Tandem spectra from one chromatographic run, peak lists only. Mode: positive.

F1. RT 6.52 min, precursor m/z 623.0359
mz,rel_int
393.968,135
413.970,76
415.973,78
455.985,173
475.990,110
477.988,290
540.005,749
541.013,75
558.017,259
623.030,999

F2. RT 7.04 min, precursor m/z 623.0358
mz,rel_int
393.969,148
413.975,151
415.972,99
455.986,100
475.991,133
477.989,296
540.006,921
541.006,107
558.017,277
623.032,999

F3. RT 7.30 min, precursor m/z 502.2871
mz,rel_int
397.240,298
398.242,70
415.250,626
416.252,112
433.261,825
434.263,245
451.271,999
452.276,286
453.275,50
469.282,54

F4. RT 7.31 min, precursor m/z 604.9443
mz,rel_int
83.085,73
149.130,80
177.162,83
341.279,142
357.277,120
359.293,999
360.296,209
415.249,106
433.262,140
451.268,82

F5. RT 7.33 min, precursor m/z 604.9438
mz,rel_int
177.160,94
249.182,95
263.200,75
323.272,64
341.280,159
357.277,244
359.292,999
360.299,276
415.246,80
433.261,210

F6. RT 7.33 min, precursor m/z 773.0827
mz,rel_int
359.293,200
360.298,49
399.284,999
400.288,217
755.525,63

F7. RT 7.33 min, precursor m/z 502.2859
mz,rel_int
397.238,178
398.243,68
415.251,492
416.255,99
433.262,659
434.265,195
451.272,999
452.277,248

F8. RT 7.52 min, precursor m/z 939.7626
mz,rel_int
345.241,77
357.228,52
639.489,999
640.491,434
641.490,104

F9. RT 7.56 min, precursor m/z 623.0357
mz,rel_int
323.251,87
393.971,201
413.975,109
415.969,104
455.987,124
475.992,214
477.989,372
540.005,963
558.017,252
623.032,999

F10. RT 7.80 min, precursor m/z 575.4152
mz,rel_int
343.225,75
354.892,55
575.414,999

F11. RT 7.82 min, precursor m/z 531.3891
mz,rel_int
316.841,40
531.384,999

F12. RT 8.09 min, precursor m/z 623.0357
mz,rel_int
393.967,156
413.981,99
415.971,125
455.985,210
475.993,215
477.988,413
540.005,961
541.013,150
558.018,235
623.031,999

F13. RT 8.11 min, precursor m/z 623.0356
mz,rel_int
393.970,102
415.970,111
455.985,177
457.982,73
475.990,202
477.990,310
540.006,851
541.011,94
558.015,274
623.032,999

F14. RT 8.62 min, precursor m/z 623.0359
mz,rel_int
393.968,152
413.977,109
415.973,113
455.986,120
475.992,117
477.990,303
540.007,911
541.009,109
558.012,234
623.030,999

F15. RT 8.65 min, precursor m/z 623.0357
mz,rel_int
393.968,140
413.976,130
415.973,70
455.987,127
475.994,131
477.989,250
540.007,715
541.010,91
558.013,210
623.031,999

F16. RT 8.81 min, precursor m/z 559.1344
mz,rel_int
184.889,58
225.055,27
269.007,25
357.068,25
559.132,999

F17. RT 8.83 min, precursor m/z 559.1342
mz,rel_int
184.887,33
209.028,36
209.077,29
559.131,999

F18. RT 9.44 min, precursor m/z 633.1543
mz,rel_int
184.889,20
223.061,30
299.056,16
341.019,17
356.072,33
357.065,34
361.031,14
373.082,16
499.464,16
633.149,999

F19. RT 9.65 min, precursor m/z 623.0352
mz,rel_int
331.950,110
393.974,97
415.972,124
455.987,121
475.991,142
477.987,277
540.005,855
541.005,86
558.015,270
623.029,999

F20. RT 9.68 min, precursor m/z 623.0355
mz,rel_int
331.953,95
393.971,184
415.977,85
455.986,156
475.992,146
477.989,332
540.006,999
541.008,86
558.019,326
623.032,988

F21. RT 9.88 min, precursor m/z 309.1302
mz,rel_int
80.948,412
83.083,465
88.078,372
97.098,859
102.090,331
111.078,453
115.098,331
221.107,349
307.116,563
307.148,999

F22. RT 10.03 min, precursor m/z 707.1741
mz,rel_int
190.900,19
223.062,17
281.049,17
299.062,17
355.066,26
356.070,22
357.063,42
358.075,14
360.030,16
707.170,999

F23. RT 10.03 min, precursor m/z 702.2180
mz,rel_int
223.059,274
281.050,142
299.060,170
355.065,999
356.069,390
359.029,194
371.098,174
372.099,132
429.084,211
445.122,125

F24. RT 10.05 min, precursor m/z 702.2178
mz,rel_int
73.046,296
223.059,513
225.037,211
297.077,202
299.059,559
355.069,999
357.066,279
359.027,430
371.100,515
429.091,258

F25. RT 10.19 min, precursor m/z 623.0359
mz,rel_int
331.950,126
393.971,226
413.985,112
415.970,230
455.987,206
475.992,210
477.988,401
540.004,999
558.017,347
623.036,771

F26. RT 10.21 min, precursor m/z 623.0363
mz,rel_int
393.966,178
413.975,115
415.969,104
455.987,110
475.990,140
477.989,327
540.005,999
541.010,89
558.013,290
623.033,896

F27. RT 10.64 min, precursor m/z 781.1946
mz,rel_int
285.007,38
299.065,38
355.065,65
356.069,78
357.065,63
358.070,33
359.028,48
371.098,47
372.100,39
781.189,999

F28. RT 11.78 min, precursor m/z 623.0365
mz,rel_int
158.960,102
413.977,163
415.971,121
455.986,111
475.991,243
477.987,335
540.006,967
541.010,141
558.020,244
623.031,999

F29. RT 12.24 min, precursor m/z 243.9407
mz,rel_int
66.034,104
83.059,147
107.061,169
124.085,999
143.961,54
148.086,258
228.887,55

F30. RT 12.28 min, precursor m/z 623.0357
mz,rel_int
90.975,172
158.962,121
216.921,173
226.951,310
457.987,108
475.994,105
477.986,384
540.003,786
558.016,162
623.030,999

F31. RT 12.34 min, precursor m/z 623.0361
mz,rel_int
158.962,126
393.970,116
415.969,156
455.984,91
475.996,110
477.992,171
540.004,547
541.004,136
558.012,210
623.031,999

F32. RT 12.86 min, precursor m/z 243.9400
mz,rel_int
107.058,129
124.084,999
133.975,50
148.084,153

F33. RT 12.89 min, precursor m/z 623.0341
mz,rel_int
90.973,208
216.919,240
226.951,168
413.976,170
415.977,193
475.991,146
477.990,379
540.005,737
558.009,179
623.034,999

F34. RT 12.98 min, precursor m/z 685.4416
mz,rel_int
90.975,33
128.950,24
158.963,46
200.951,24
216.920,84
218.919,23
223.096,35
226.949,175
343.083,25
685.435,999

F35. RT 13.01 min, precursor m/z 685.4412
mz,rel_int
158.962,55
200.953,24
209.074,35
216.922,95
226.949,126
235.132,24
319.150,27
329.163,26
352.896,31
685.436,999

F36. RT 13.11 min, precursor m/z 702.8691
mz,rel_int
158.959,139
216.919,150
226.950,999
227.953,56
294.937,143
295.940,44
362.923,215
378.905,42
430.916,128
607.403,64

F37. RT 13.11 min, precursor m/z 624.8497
mz,rel_int
158.963,90
200.948,47
216.920,166
226.949,182
540.008,122
622.029,999
623.031,162

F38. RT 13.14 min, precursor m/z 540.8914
mz,rel_int
64.975,140
200.950,999
201.955,44
336.923,107

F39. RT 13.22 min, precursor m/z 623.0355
mz,rel_int
226.949,87
280.893,116
331.949,99
393.968,113
476.000,115
477.988,308
540.006,614
541.013,101
558.012,183
623.031,999

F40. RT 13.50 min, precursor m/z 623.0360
mz,rel_int
393.969,106
413.976,75
415.973,78
455.985,151
475.991,183
477.987,252
540.007,903
541.011,96
558.016,250
623.031,999

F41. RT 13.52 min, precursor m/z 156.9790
mz,rel_int
55.934,127
70.940,101
71.928,317
72.936,999
74.934,82
84.958,49
89.940,65
90.946,189
100.941,170
131.970,95

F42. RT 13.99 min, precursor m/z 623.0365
mz,rel_int
331.951,74
393.969,139
415.970,102
455.984,130
475.995,134
477.989,263
540.006,753
541.008,79
558.015,199
623.032,999

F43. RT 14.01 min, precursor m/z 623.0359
mz,rel_int
351.961,66
393.970,147
415.974,85
455.989,113
475.996,164
477.990,243
540.009,716
541.013,98
558.020,245
623.035,999

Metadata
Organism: Homo sapiens
Instrument: maXis
Study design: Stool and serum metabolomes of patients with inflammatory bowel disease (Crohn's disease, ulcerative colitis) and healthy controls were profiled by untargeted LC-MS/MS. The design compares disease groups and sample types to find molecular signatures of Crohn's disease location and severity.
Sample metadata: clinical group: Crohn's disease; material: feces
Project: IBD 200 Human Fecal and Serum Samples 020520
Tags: human, fecal, IBD
Repository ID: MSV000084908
